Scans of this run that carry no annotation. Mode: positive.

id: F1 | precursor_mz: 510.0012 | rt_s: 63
287.3391 = 43
311.1821 = 25
342.2347 = 25
414.2204 = 21
414.8886 = 26
416.2713 = 23
428.8432 = 23
450.4865 = 33
458.8114 = 26
461.8925 = 25
470.8049 = 32
492.8424 = 23
494.2122 = 100
507.5034 = 26
END

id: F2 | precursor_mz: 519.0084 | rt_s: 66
219.1670 = 43
351.9575 = 59
354.8890 = 51
360.3881 = 55
379.9137 = 44
404.4898 = 54
404.8859 = 52
442.4842 = 58
451.4890 = 55
456.2796 = 56
480.4776 = 83
501.3117 = 53
502.8493 = 46
507.4975 = 100
END

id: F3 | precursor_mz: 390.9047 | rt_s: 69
149.0251 = 52
276.0664 = 47
299.9009 = 53
329.1673 = 48
332.1982 = 49
337.3768 = 62
350.8946 = 100
352.8765 = 53
354.8906 = 90
356.8893 = 46
361.9118 = 44
367.8717 = 49
368.8540 = 50
389.2675 = 49
END

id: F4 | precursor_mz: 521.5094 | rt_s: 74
330.9774 = 58
368.9607 = 49
370.8696 = 50
378.8291 = 46
390.8817 = 46
442.4824 = 56
446.8504 = 47
451.4860 = 100
455.5366 = 52
476.8052 = 49
480.2860 = 45
498.4836 = 61
499.0122 = 50
507.5174 = 45
END

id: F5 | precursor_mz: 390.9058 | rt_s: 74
111.0828 = 42
147.1090 = 43
149.0261 = 100
217.0814 = 50
259.1075 = 43
325.2203 = 48
329.1634 = 53
334.8605 = 70
347.9022 = 48
351.1968 = 42
351.8495 = 44
354.8920 = 85
359.8636 = 44
361.8661 = 41
END

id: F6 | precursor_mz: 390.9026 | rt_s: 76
127.8329 = 50
149.0196 = 100
193.0501 = 44
255.9255 = 50
264.9155 = 45
308.9057 = 42
334.8589 = 47
339.8435 = 42
351.3611 = 55
353.3660 = 50
354.8767 = 68
365.2529 = 43
369.2245 = 40
388.8829 = 45
END

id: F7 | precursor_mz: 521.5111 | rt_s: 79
144.0636 = 35
350.8987 = 35
394.3893 = 35
421.7837 = 47
422.0329 = 42
432.8144 = 41
443.4848 = 47
451.4990 = 63
480.4821 = 36
484.9744 = 49
498.4876 = 75
498.9947 = 44
507.4807 = 100
507.9973 = 39
END

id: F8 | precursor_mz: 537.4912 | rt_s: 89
172.1198 = 56
280.9487 = 51
318.0293 = 45
368.3915 = 45
392.8068 = 46
395.4801 = 100
395.8480 = 47
408.7652 = 63
412.8368 = 34
424.4674 = 36
433.9074 = 58
451.4786 = 46
497.1387 = 41
506.8131 = 58
END

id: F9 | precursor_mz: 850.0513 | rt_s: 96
57.0344 = 25
128.0353 = 35
355.9166 = 64
464.8208 = 28
504.8407 = 32
674.1224 = 44
699.0591 = 31
700.6639 = 27
730.6935 = 37
732.7219 = 29
753.0396 = 33
763.1928 = 55
808.0121 = 100
847.9427 = 31
END

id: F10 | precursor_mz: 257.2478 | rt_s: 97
135.0355 = 46
140.9180 = 48
166.9768 = 58
174.9779 = 43
180.9805 = 46
196.8492 = 54
201.9155 = 49
201.9551 = 46
216.9263 = 50
230.9342 = 85
234.9473 = 48
248.9419 = 100
252.9587 = 46
253.9851 = 50
END

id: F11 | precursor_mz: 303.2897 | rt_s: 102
131.0417 = 47
135.0426 = 33
198.9900 = 27
199.9340 = 44
205.0395 = 28
212.8680 = 50
227.8786 = 29
227.9159 = 40
231.8664 = 46
236.8997 = 34
242.9286 = 40
246.1945 = 37
263.9031 = 100
282.8997 = 35
END

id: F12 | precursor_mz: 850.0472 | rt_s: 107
124.0298 = 20
250.1517 = 20
474.9097 = 25
611.7758 = 30
656.7099 = 8
687.6896 = 24
708.7006 = 26
708.7500 = 23
709.4315 = 19
808.0043 = 100
808.9822 = 18
809.0040 = 16
809.0251 = 29
840.2523 = 4
END

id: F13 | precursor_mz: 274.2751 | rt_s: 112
115.9480 = 54
134.9396 = 46
158.9514 = 61
163.9221 = 37
168.9203 = 38
176.9389 = 40
198.9262 = 59
198.9617 = 35
200.9195 = 38
212.9167 = 98
234.9516 = 100
238.9181 = 49
260.9070 = 38
269.9212 = 43
END

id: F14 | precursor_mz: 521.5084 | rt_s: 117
343.2549 = 57
362.0633 = 59
388.8860 = 51
392.8613 = 63
395.4727 = 51
395.9871 = 54
442.4871 = 77
451.4878 = 91
451.9819 = 51
460.4960 = 56
480.4877 = 52
484.8874 = 57
507.4981 = 100
508.4944 = 54
END

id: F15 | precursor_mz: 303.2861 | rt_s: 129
134.9778 = 38
136.9933 = 50
215.9871 = 41
222.8988 = 48
227.8811 = 63
229.0641 = 38
234.9047 = 49
237.8786 = 100
239.9307 = 59
242.9160 = 37
245.8886 = 48
263.9052 = 38
269.9213 = 42
286.9652 = 41
END

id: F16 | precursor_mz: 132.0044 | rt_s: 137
72.3334 = 7
116.4689 = 100
END

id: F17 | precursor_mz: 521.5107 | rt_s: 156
115.0416 = 31
135.0076 = 27
395.4721 = 26
415.2812 = 25
416.4778 = 26
438.4684 = 28
442.4743 = 29
444.4736 = 25
451.4902 = 100
474.7702 = 28
480.4758 = 31
498.9985 = 31
502.4478 = 26
507.9978 = 42
END

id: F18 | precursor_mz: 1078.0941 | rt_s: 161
157.0488 = 41
157.0799 = 100
157.1036 = 26
158.0374 = 31
158.0574 = 32
648.2249 = 45
734.7692 = 17
944.0101 = 20
1029.5748 = 18
1039.1251 = 10
END

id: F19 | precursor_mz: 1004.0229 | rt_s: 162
174.0563 = 16
445.8505 = 18
520.0134 = 24
762.7150 = 15
773.0491 = 13
779.4162 = 17
848.7250 = 11
869.7717 = 13
909.3727 = 14
922.9059 = 12
929.6251 = 13
943.9924 = 100
944.9997 = 11
945.0984 = 17
END

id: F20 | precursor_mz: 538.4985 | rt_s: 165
291.8913 = 94
309.1186 = 100
376.9652 = 86
395.9745 = 70
397.2421 = 94
411.8875 = 76
414.4750 = 94
428.8427 = 70
452.0027 = 77
453.9627 = 76
464.8804 = 79
480.4774 = 80
498.4743 = 70
527.9119 = 85
END

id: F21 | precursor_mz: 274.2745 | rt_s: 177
102.0908 = 28
158.9236 = 51
178.0781 = 27
180.9240 = 31
182.9307 = 26
186.9337 = 27
194.9086 = 56
198.9290 = 46
201.9237 = 26
212.9283 = 28
230.9368 = 29
230.9425 = 29
234.9498 = 100
235.9602 = 30
END

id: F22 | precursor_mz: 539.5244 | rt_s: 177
95.0095 = 33
150.9793 = 39
328.9431 = 27
387.2603 = 27
395.4807 = 100
404.4876 = 32
410.8386 = 48
421.3097 = 32
423.5008 = 41
428.8602 = 62
432.2061 = 36
442.4834 = 35
451.4973 = 37
503.2996 = 29
END

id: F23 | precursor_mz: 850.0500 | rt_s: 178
71.0987 = 5
317.1607 = 5
461.6611 = 42
490.9978 = 22
642.1741 = 9
675.9666 = 36
684.2866 = 34
690.7429 = 15
708.6886 = 23
719.7714 = 19
751.3097 = 20
807.5734 = 27
807.9951 = 100
808.9939 = 27
END

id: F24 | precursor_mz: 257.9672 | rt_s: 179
121.0989 = 28
135.1117 = 27
154.9818 = 32
157.0213 = 35
190.1592 = 27
194.9075 = 29
197.1868 = 27
201.1135 = 27
203.1466 = 31
206.9345 = 29
217.9849 = 35
234.9408 = 100
248.9399 = 28
252.9494 = 43
END

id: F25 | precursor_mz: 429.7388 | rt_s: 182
116.0674 = 100
139.0541 = 42
173.1234 = 37
201.0882 = 39
263.1459 = 39
295.1971 = 42
306.1397 = 41
332.1183 = 45
346.0054 = 41
350.8690 = 54
372.8986 = 38
388.8788 = 38
400.2728 = 39
427.1889 = 45
END

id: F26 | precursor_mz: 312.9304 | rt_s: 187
137.0303 = 60
182.9335 = 71
189.0992 = 53
192.0095 = 54
205.0475 = 67
208.1235 = 60
216.9495 = 56
243.2133 = 53
249.9972 = 57
269.9176 = 71
270.9230 = 66
276.9044 = 100
278.9022 = 72
294.9181 = 97
END

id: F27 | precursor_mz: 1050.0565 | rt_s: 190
129.0514 = 100
130.0594 = 16
135.0076 = 7
135.0630 = 11
414.8962 = 9
420.3101 = 12
698.8167 = 8
904.6217 = 7
918.5234 = 7
918.9695 = 10
921.9988 = 10
927.6725 = 12
943.9901 = 38
944.9750 = 7
END

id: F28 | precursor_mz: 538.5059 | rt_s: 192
154.9347 = 31
339.9759 = 30
348.9786 = 29
368.8802 = 40
386.8300 = 30
388.3179 = 36
390.8854 = 25
395.4790 = 100
398.8691 = 31
400.8458 = 26
404.4842 = 38
410.8508 = 24
442.4858 = 45
446.8498 = 38
END

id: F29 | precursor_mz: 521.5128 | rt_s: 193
177.1186 = 27
395.4833 = 100
406.8854 = 32
424.4742 = 45
425.9850 = 31
431.8011 = 25
442.4890 = 41
448.0114 = 28
451.4905 = 57
458.8450 = 31
484.4925 = 32
489.4756 = 37
498.4885 = 82
507.4930 = 41
END

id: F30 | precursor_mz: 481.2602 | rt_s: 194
201.1246 = 14
243.1202 = 18
254.0069 = 17
260.9579 = 14
276.1221 = 18
365.8495 = 18
368.8381 = 17
375.8885 = 16
377.8732 = 19
391.8926 = 19
392.9565 = 15
424.7255 = 14
447.1276 = 17
481.2623 = 100
END

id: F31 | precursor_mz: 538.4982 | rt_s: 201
48.0150 = 62
95.0087 = 58
234.8951 = 59
327.1886 = 86
391.7351 = 57
404.4904 = 100
405.0018 = 62
411.8592 = 58
430.9128 = 69
441.7563 = 64
442.9861 = 66
451.4877 = 86
451.9773 = 64
459.8551 = 65
END

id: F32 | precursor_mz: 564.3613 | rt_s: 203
115.0778 = 55
133.0902 = 100
177.1159 = 61
178.1099 = 52
276.9026 = 47
279.0514 = 44
283.8965 = 59
395.4837 = 66
398.2375 = 47
398.9046 = 49
420.4037 = 73
437.3484 = 69
451.4929 = 73
469.2130 = 47
END

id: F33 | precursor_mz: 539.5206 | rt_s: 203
320.9549 = 18
410.8419 = 17
438.0933 = 18
442.9834 = 18
451.4962 = 52
480.4842 = 62
480.9743 = 23
489.4826 = 19
489.9948 = 19
498.4900 = 65
507.0814 = 20
507.4954 = 100
507.9992 = 18
519.0379 = 18
END

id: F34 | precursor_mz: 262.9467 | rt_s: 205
102.9123 = 36
156.1724 = 33
187.0343 = 28
200.2014 = 100
201.2007 = 28
204.1143 = 29
206.9171 = 29
214.0762 = 27
217.0372 = 31
228.9161 = 28
230.9277 = 38
244.9402 = 44
261.1249 = 29
262.9472 = 35
END

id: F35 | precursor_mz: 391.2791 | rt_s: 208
114.0942 = 38
149.0240 = 100
234.9470 = 36
251.0738 = 38
266.9651 = 37
306.9021 = 50
307.2489 = 63
309.1501 = 36
312.3759 = 37
326.1965 = 45
335.8620 = 55
347.1901 = 37
357.8514 = 44
381.1591 = 39
END

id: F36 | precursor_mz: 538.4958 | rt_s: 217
115.0267 = 42
143.0484 = 38
270.9250 = 42
336.9492 = 39
393.8325 = 44
395.4773 = 53
395.9905 = 50
404.8940 = 42
424.4706 = 49
448.4410 = 47
451.4754 = 49
451.5074 = 50
453.9459 = 100
454.8023 = 42
END

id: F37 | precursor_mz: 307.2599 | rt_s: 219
147.8892 = 48
150.0497 = 45
170.9580 = 47
179.1441 = 49
183.2242 = 45
202.9567 = 48
220.9816 = 49
221.9288 = 54
234.9501 = 70
244.2218 = 100
262.0484 = 50
264.9348 = 61
272.9619 = 50
289.1455 = 48
END

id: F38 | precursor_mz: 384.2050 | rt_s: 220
131.9333 = 100
137.1236 = 27
279.9263 = 30
281.8931 = 36
284.1316 = 28
295.1961 = 27
297.1858 = 28
313.2064 = 40
314.8699 = 27
316.8529 = 31
318.8529 = 35
318.9204 = 37
328.0026 = 33
345.0515 = 27
END

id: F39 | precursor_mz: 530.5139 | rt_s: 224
171.1116 = 67
197.0444 = 72
290.3069 = 62
305.0931 = 45
354.2263 = 53
355.9054 = 54
372.2153 = 49
379.8170 = 54
393.8603 = 47
424.4719 = 100
453.9716 = 70
488.8544 = 48
498.4946 = 84
498.9901 = 54
END

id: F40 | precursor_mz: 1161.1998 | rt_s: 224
190.1538 = 6
203.9838 = 8
239.0871 = 10
240.1927 = 100
241.1922 = 14
241.8134 = 9
242.1949 = 14
243.0987 = 7
344.3462 = 10
583.2913 = 9
1014.5938 = 7
1016.1782 = 7
1030.6025 = 8
1053.9756 = 9
END

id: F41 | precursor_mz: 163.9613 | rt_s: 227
97.9580 = 68
105.0725 = 42
106.9622 = 100
116.9503 = 55
116.9696 = 37
118.0714 = 55
123.0040 = 43
133.0620 = 56
140.0245 = 63
141.9468 = 73
151.0723 = 46
152.9532 = 95
160.9558 = 45
161.9899 = 46
END

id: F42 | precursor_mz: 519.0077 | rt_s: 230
385.3686 = 25
395.4843 = 23
404.4950 = 21
424.4933 = 27
425.8868 = 24
429.4447 = 22
432.4919 = 33
442.4803 = 100
451.5046 = 55
452.1639 = 21
480.4867 = 25
498.4841 = 95
507.4875 = 21
507.5302 = 23
END

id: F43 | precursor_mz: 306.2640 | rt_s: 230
146.1178 = 22
149.9621 = 28
166.9124 = 26
200.1979 = 37
203.1297 = 25
213.9485 = 29
217.9968 = 24
234.9533 = 20
237.9045 = 21
244.2279 = 100
246.9062 = 22
261.9134 = 22
287.2211 = 21
306.2685 = 20
END

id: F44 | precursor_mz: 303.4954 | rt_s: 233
90.0491 = 40
157.0661 = 43
159.0942 = 47
159.9810 = 45
189.1005 = 51
191.1038 = 41
195.1059 = 37
200.1999 = 63
220.9638 = 43
230.1125 = 42
230.9249 = 46
244.2243 = 100
256.2690 = 38
262.0451 = 37
END

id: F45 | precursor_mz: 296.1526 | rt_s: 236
95.0852 = 78
149.9158 = 59
162.9685 = 47
168.1733 = 100
169.1736 = 49
170.1814 = 50
177.9164 = 55
179.1069 = 54
211.9632 = 55
234.9014 = 57
246.1223 = 53
249.9375 = 45
269.9210 = 46
276.3307 = 48
END

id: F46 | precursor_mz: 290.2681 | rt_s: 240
97.0130 = 21
106.0903 = 27
114.0156 = 24
131.0027 = 22
198.9277 = 18
199.0316 = 18
221.9317 = 27
228.2307 = 100
228.8922 = 21
229.2354 = 18
231.9294 = 19
246.2158 = 27
253.0126 = 19
288.2924 = 49
END

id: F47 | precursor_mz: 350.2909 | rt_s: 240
114.0921 = 13
132.0998 = 18
156.1750 = 28
176.1248 = 19
182.1857 = 15
233.8933 = 12
244.2247 = 100
245.2319 = 13
272.8862 = 13
288.2487 = 50
289.2502 = 13
299.9040 = 14
310.3788 = 16
329.8781 = 13
END

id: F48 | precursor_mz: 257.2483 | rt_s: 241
140.9532 = 35
152.9654 = 48
158.9286 = 37
165.8988 = 27
167.0382 = 30
167.9133 = 29
176.9757 = 36
194.9114 = 44
194.9475 = 30
198.0003 = 24
218.9373 = 43
234.9409 = 33
236.9445 = 100
254.9556 = 27
END

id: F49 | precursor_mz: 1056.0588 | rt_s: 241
125.0217 = 31
135.0515 = 34
139.0845 = 52
510.6172 = 42
750.6884 = 31
809.3323 = 31
810.5833 = 36
816.5685 = 34
890.7963 = 42
932.7256 = 29
943.9958 = 100
944.1071 = 28
944.9886 = 31
945.9904 = 32
END

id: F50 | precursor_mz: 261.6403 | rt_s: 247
122.1034 = 46
134.9475 = 54
162.0050 = 48
180.9402 = 67
184.9350 = 55
188.9461 = 60
200.2092 = 51
201.2150 = 65
206.9201 = 52
206.9830 = 54
229.9225 = 44
236.9432 = 72
244.9373 = 100
252.9209 = 44
END

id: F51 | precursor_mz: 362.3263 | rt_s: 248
109.1001 = 45
125.0839 = 32
132.1087 = 40
189.0964 = 28
229.0847 = 40
256.2642 = 53
285.1749 = 33
300.2852 = 100
300.8794 = 41
301.2832 = 35
305.8715 = 32
323.8620 = 29
338.9087 = 29
341.2341 = 33
END

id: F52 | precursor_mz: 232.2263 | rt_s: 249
114.9540 = 92
124.1181 = 77
130.0120 = 79
131.9719 = 67
150.9695 = 90
152.9505 = 100
170.9709 = 100
174.9783 = 75
184.9511 = 89
186.9364 = 69
198.9319 = 77
198.9725 = 79
205.9369 = 80
216.9346 = 92
END

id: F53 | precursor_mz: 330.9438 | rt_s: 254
111.0786 = 100
123.1143 = 82
188.1242 = 84
207.9400 = 80
246.8968 = 84
253.1330 = 93
269.8753 = 78
272.9718 = 80
276.9592 = 82
289.1625 = 89
296.1102 = 78
304.8951 = 85
313.1978 = 85
313.8719 = 84
END

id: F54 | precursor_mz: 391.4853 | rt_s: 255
95.0852 = 18
149.0235 = 45
194.9810 = 21
223.1097 = 19
230.0175 = 34
231.0134 = 100
232.0165 = 25
249.0987 = 17
264.0905 = 20
278.8771 = 16
323.9513 = 30
324.9442 = 16
326.9120 = 18
366.8967 = 16
END

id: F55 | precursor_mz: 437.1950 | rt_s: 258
171.0984 = 42
191.1010 = 36
229.0848 = 41
245.8819 = 50
255.0477 = 38
303.1296 = 43
315.1131 = 60
317.0368 = 53
346.8417 = 48
363.9118 = 46
368.8343 = 39
372.8445 = 43
396.8813 = 50
437.1918 = 100
END

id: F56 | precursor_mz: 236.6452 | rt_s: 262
67.0330 = 41
87.0620 = 26
131.0028 = 56
141.0478 = 48
157.0387 = 33
168.9820 = 27
185.0366 = 68
186.0835 = 27
194.9781 = 34
198.9417 = 29
211.0547 = 36
212.9641 = 47
216.9397 = 42
234.9485 = 100
END

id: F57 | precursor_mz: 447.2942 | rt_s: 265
163.1080 = 23
211.1414 = 22
213.1432 = 22
234.9774 = 32
270.1071 = 23
333.0502 = 25
336.8867 = 26
337.2485 = 42
350.2989 = 21
355.0088 = 20
394.8394 = 21
425.1150 = 21
430.8509 = 27
447.2901 = 100
END

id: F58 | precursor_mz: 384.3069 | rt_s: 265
106.0718 = 48
167.0151 = 47
201.1641 = 46
225.0119 = 65
233.1304 = 55
267.2316 = 48
275.9999 = 53
308.9033 = 42
313.2095 = 49
319.8443 = 42
323.2253 = 40
331.2126 = 100
345.0512 = 42
384.3087 = 76
END

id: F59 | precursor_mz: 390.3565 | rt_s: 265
149.0231 = 100
154.0422 = 51
172.0934 = 40
256.2562 = 50
256.8806 = 42
286.2777 = 48
287.1062 = 41
310.8801 = 64
329.3277 = 46
336.8870 = 52
338.9015 = 42
350.8612 = 54
354.8851 = 39
390.3604 = 54
END

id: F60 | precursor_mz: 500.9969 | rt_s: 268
157.0796 = 61
158.9688 = 60
166.1218 = 47
207.7850 = 63
242.1629 = 70
281.1353 = 100
298.1567 = 84
330.1744 = 51
403.4623 = 62
421.0608 = 52
428.9457 = 44
455.1798 = 48
457.5167 = 53
459.1560 = 54
END

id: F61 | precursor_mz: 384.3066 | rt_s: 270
189.9699 = 43
253.1518 = 40
253.9150 = 42
254.9048 = 36
270.1398 = 49
281.2001 = 38
290.9949 = 53
295.2029 = 43
299.9522 = 36
313.2005 = 45
331.2016 = 40
350.9693 = 55
362.8844 = 46
384.3057 = 100
END

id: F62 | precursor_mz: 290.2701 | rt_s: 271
102.0918 = 24
131.0005 = 8
136.9419 = 7
174.9022 = 8
184.1998 = 13
198.9867 = 7
204.9308 = 7
215.0611 = 8
228.2307 = 100
229.2311 = 14
242.2434 = 8
272.2547 = 8
272.2820 = 7
290.2705 = 21
END

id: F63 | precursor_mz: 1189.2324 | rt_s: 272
96.0301 = 11
129.1043 = 15
131.1212 = 14
268.2244 = 100
268.2700 = 10
269.2250 = 58
626.2085 = 10
672.3468 = 17
890.6660 = 13
943.9852 = 9
1039.4324 = 12
1076.9965 = 12
1086.3311 = 17
1185.9711 = 17
END

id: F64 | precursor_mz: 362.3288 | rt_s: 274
55.0763 = 17
116.1042 = 15
147.0413 = 15
149.1641 = 15
194.1374 = 20
212.2392 = 21
256.2625 = 62
257.2623 = 23
299.2154 = 17
300.2892 = 100
301.2899 = 30
302.8907 = 15
338.9014 = 14
362.3246 = 39
END

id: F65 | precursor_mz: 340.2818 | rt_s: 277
111.9102 = 48
155.0858 = 35
156.9740 = 38
185.9019 = 36
207.8998 = 44
216.8880 = 36
244.1386 = 62
268.9056 = 52
272.8732 = 36
278.9421 = 41
282.1402 = 42
309.8956 = 41
313.1921 = 31
340.2775 = 100
END

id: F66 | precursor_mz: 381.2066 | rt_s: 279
109.1043 = 40
131.0095 = 40
133.1238 = 42
154.0718 = 43
157.1134 = 36
176.1353 = 42
196.2041 = 100
266.9358 = 43
272.2572 = 93
273.2658 = 37
316.2874 = 37
317.2872 = 57
379.3260 = 43
379.3671 = 37
END

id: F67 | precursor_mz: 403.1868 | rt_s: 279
134.9452 = 39
152.9530 = 36
192.9725 = 35
218.1816 = 38
274.0900 = 40
282.9123 = 35
286.8737 = 43
297.8991 = 43
313.9420 = 36
341.2378 = 36
342.9227 = 47
349.3874 = 42
364.9104 = 39
400.2982 = 100
END

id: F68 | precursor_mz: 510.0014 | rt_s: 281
244.9875 = 46
249.1455 = 40
250.0693 = 41
279.1711 = 52
357.9077 = 48
430.8425 = 46
433.1906 = 43
455.5446 = 49
468.2011 = 44
474.2645 = 100
480.0240 = 58
498.5097 = 41
507.3389 = 65
508.3504 = 41
END

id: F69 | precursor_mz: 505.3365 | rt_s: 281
154.9371 = 7
194.9697 = 7
220.9252 = 8
256.2688 = 8
272.7021 = 8
294.8653 = 7
302.9010 = 8
304.0965 = 8
326.9152 = 9
354.8326 = 7
373.0902 = 9
487.5924 = 8
503.3173 = 7
505.3328 = 100
END

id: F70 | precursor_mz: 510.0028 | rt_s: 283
91.0540 = 60
170.9735 = 66
250.0600 = 56
335.1551 = 59
374.7634 = 79
391.2118 = 60
407.8326 = 95
434.1268 = 71
438.1435 = 61
456.2512 = 100
472.3419 = 64
475.2635 = 59
505.2514 = 56
508.2541 = 67
END

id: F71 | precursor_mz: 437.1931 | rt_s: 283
96.8680 = 20
120.0941 = 18
150.0886 = 22
162.9531 = 18
193.0554 = 22
198.0142 = 17
230.1336 = 18
316.8526 = 18
344.8997 = 18
350.8835 = 18
355.9237 = 22
396.3625 = 19
434.4004 = 20
437.1889 = 100
END

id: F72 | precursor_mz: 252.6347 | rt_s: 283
113.9859 = 16
159.1142 = 18
164.9369 = 20
171.1192 = 18
183.1164 = 17
189.9397 = 19
194.9475 = 19
198.9270 = 33
200.9300 = 18
203.0274 = 20
216.9395 = 29
231.1424 = 17
234.9516 = 100
235.9504 = 22
END

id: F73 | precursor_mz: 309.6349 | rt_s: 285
65.9625 = 53
102.0566 = 59
105.0724 = 61
124.0051 = 46
148.1116 = 50
242.2153 = 46
243.1107 = 50
244.1283 = 100
253.1360 = 49
253.2940 = 60
257.0877 = 50
260.9288 = 46
279.0680 = 51
296.1029 = 47
END

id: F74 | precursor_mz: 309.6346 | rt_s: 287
123.1165 = 43
131.0005 = 45
158.0248 = 57
187.8950 = 55
203.9582 = 48
232.8755 = 40
237.1044 = 53
243.0521 = 47
254.9494 = 49
275.2043 = 51
276.9113 = 100
287.9529 = 54
290.9069 = 45
294.9173 = 73
END

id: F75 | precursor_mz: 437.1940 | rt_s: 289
129.0388 = 16
184.0705 = 14
189.0883 = 15
250.8722 = 15
259.8508 = 15
274.9470 = 15
303.1185 = 16
320.8840 = 20
331.0352 = 19
342.8787 = 15
344.9036 = 15
372.3533 = 15
384.8454 = 18
437.1966 = 100
END

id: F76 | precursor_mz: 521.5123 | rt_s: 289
166.0936 = 44
213.1464 = 45
286.9614 = 42
393.3195 = 52
395.4809 = 46
442.4762 = 87
443.4764 = 48
445.0317 = 45
451.4946 = 80
460.4955 = 46
480.4850 = 100
498.6078 = 48
507.4448 = 42
507.4934 = 98
END

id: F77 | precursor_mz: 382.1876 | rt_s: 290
115.0330 = 58
233.0909 = 82
282.9002 = 70
286.8788 = 57
286.9207 = 100
295.2206 = 74
300.8966 = 76
318.8809 = 68
332.2339 = 58
341.0541 = 58
342.2158 = 61
348.1021 = 75
349.2386 = 83
359.3918 = 58
END

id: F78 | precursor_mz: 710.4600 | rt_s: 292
319.2931 = 10
421.9427 = 12
437.1930 = 100
438.1937 = 30
439.2023 = 9
455.2178 = 10
509.3863 = 10
519.1514 = 11
538.8442 = 9
546.9868 = 11
564.2580 = 14
569.2962 = 10
594.8181 = 13
684.6820 = 12
END

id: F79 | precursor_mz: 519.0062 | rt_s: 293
191.1286 = 33
304.0654 = 37
337.8734 = 41
442.4841 = 38
451.4968 = 40
451.9943 = 51
454.1620 = 33
458.1168 = 36
460.4996 = 33
480.5168 = 39
498.4962 = 100
498.9872 = 39
507.4886 = 35
516.9966 = 34
END

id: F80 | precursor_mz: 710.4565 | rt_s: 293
115.0352 = 15
202.0990 = 22
285.8707 = 15
296.9628 = 20
313.2800 = 16
437.1945 = 100
437.2448 = 14
437.8356 = 18
438.1971 = 38
439.1966 = 14
443.8407 = 16
473.3585 = 16
567.7361 = 15
616.1956 = 14
END

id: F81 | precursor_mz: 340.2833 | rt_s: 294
95.0846 = 23
115.9584 = 22
193.0941 = 20
198.9334 = 23
200.9414 = 22
202.9142 = 20
242.9249 = 33
256.2595 = 20
295.3643 = 21
306.7941 = 21
312.3724 = 27
313.1955 = 33
318.9060 = 28
340.2800 = 100
END

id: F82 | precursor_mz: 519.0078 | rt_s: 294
185.1271 = 45
278.0790 = 39
330.9737 = 40
352.9545 = 48
404.4769 = 45
433.4725 = 46
433.5056 = 48
451.4878 = 48
480.9791 = 44
498.4870 = 58
499.1586 = 43
507.4959 = 100
508.0022 = 45
508.4891 = 40
END

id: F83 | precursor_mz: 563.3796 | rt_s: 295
93.9405 = 16
194.0766 = 15
390.8815 = 18
409.8597 = 23
418.0339 = 20
431.3714 = 18
438.1894 = 16
440.8289 = 16
470.8304 = 18
474.8526 = 16
495.1053 = 16
501.8328 = 15
523.4430 = 16
563.3724 = 100
END

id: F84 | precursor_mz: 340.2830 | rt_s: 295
100.1150 = 25
181.1168 = 24
199.0681 = 27
201.9492 = 22
210.9104 = 25
228.0625 = 30
232.9392 = 27
237.1013 = 26
240.2277 = 25
253.9120 = 28
276.9161 = 24
278.1454 = 25
301.9259 = 25
340.2782 = 100
END

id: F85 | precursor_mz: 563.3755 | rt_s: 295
255.1241 = 11
262.9346 = 11
265.1064 = 13
369.9584 = 13
389.8560 = 12
419.8089 = 12
423.5051 = 12
434.1354 = 11
455.2903 = 12
461.2170 = 11
461.8323 = 17
510.7972 = 12
561.2858 = 12
563.3738 = 100
END

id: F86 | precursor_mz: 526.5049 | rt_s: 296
146.0927 = 37
321.8859 = 43
326.0925 = 39
364.2005 = 32
369.9584 = 31
406.2625 = 43
407.4353 = 34
421.1793 = 33
423.3169 = 40
437.1911 = 100
439.2102 = 35
462.8269 = 39
505.9807 = 37
511.1928 = 36
END

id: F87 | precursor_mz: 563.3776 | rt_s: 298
241.0715 = 9
313.1965 = 7
381.2950 = 8
392.1763 = 8
398.8691 = 8
403.9898 = 8
429.3330 = 7
456.8085 = 7
464.8162 = 7
468.3907 = 8
474.8178 = 9
487.8167 = 8
547.3359 = 8
563.3752 = 100
END

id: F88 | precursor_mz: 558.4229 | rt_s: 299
115.1077 = 78
130.9982 = 84
145.0511 = 84
162.0201 = 71
175.1363 = 82
184.0674 = 76
184.1352 = 80
242.9156 = 75
339.9678 = 87
353.8929 = 80
368.9604 = 87
378.8637 = 100
437.4361 = 80
473.3108 = 73
END

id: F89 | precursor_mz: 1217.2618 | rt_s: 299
182.8205 = 10
211.8819 = 7
293.9576 = 8
296.0826 = 9
296.2560 = 100
296.3085 = 9
297.2587 = 32
297.7551 = 14
301.1418 = 9
790.8849 = 19
978.0809 = 9
1067.9747 = 8
1097.9847 = 10
1149.7704 = 10
END

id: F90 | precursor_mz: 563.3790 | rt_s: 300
125.1306 = 7
133.0962 = 5
196.9269 = 5
291.0898 = 6
304.9746 = 7
323.2323 = 6
330.8504 = 8
369.8892 = 6
384.1508 = 6
388.8234 = 5
419.8697 = 5
426.8307 = 7
472.7914 = 7
563.3730 = 100
END

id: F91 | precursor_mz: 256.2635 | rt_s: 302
98.9778 = 25
102.9890 = 21
123.0811 = 23
174.1243 = 23
186.9010 = 26
188.0202 = 25
199.0258 = 24
218.9328 = 32
230.9256 = 31
234.9590 = 20
236.9469 = 49
242.9061 = 21
252.9664 = 24
256.2634 = 100
END

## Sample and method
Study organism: Bryozoan and Tunicates
Acquired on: maXis
Preparation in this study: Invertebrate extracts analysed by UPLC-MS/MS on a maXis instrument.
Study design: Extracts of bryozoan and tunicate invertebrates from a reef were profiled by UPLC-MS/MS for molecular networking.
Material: invertebrate extract (bryozoan or tunicate)
Method: UPLC-MS/MS, maXis
Title: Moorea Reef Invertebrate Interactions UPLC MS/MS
